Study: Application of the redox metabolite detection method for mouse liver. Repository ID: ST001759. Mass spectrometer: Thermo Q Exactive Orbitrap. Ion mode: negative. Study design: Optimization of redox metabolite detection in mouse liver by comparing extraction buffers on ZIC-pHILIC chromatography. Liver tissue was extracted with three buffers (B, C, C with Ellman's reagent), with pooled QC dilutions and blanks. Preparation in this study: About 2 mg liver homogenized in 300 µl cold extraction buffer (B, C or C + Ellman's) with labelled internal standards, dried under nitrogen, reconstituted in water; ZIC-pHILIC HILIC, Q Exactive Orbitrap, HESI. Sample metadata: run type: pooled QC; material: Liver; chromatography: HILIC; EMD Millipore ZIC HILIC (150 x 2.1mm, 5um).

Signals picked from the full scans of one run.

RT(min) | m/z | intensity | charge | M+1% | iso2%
1.36 | 183.139 | 3.1e4 | - | - | -
1.36 | 142.051 | 2.8e4 | - | - | -
1.36 | 86.025 | 2.2e4 | - | - | -
1.36 | 156.943 | 1.8e4 | - | - | -
1.39 | 163.077 | 2.0e4 | - | - | -
1.41 | 96.977 | 8.9e4 | - | - | -
1.41 | 223.134 | 2.7e4 | - | - | -
1.41 | 136.974 | 2.4e4 | - | - | -
1.41 | 114.020 | 2.4e4 | - | - | -
1.41 | 207.945 | 2.4e4 | - | - | -
1.41 | 213.150 | 2.2e4 | - | - | -
1.41 | 212.075 | 1.8e4 | - | - | -
1.41 | 297.917 | 1.8e4 | - | - | -
1.41 | 123.045 | 1.8e4 | - | - | -
1.43 | 394.965 | 7.6e4 | - | - | -
1.43 | 326.852 | 2.0e4 | - | - | -
1.44 | 239.129 | 2.2e4 | - | - | -
1.44 | 126.020 | 1.9e4 | - | - | -
1.44 | 80.012 | 1.8e4 | - | - | -
1.46 | 334.896 | 3.8e4 | - | - | -
1.46 | 179.056 | 2.4e4 | - | - | -
1.46 | 114.056 | 1.9e4 | - | - | -
1.49 | 282.911 | 2.3e4 | - | - | -
1.49 | 222.915 | 1.9e4 | - | - | -
1.49 | 221.155 | 1.9e4 | - | - | -
1.49 | 156.941 | 1.8e4 | - | - | -
1.51 | 162.960 | 7.6e4 | - | - | -
1.51 | 160.950 | 2.4e4 | - | - | -
1.51 | 170.082 | 2.3e4 | - | - | -
1.51 | 94.030 | 2.1e4 | - | - | -
1.51 | 94.984 | 2.0e4 | - | - | -
1.54 | 151.076 | 2.6e4 | - | - | -
1.54 | 113.097 | 1.9e4 | - | - | -
1.54 | 178.934 | 1.8e4 | - | - | -
1.56 | 199.134 | 2.6e4 | - | - | -
1.56 | 221.182 | 2.6e4 | - | - | -
1.56 | 312.914 | 2.1e4 | - | - | -
1.56 | 126.020 | 1.8e4 | - | - | -
1.61 | 95.986 | 2.2e4 | - | - | -
1.61 | 192.103 | 2.1e4 | - | - | -
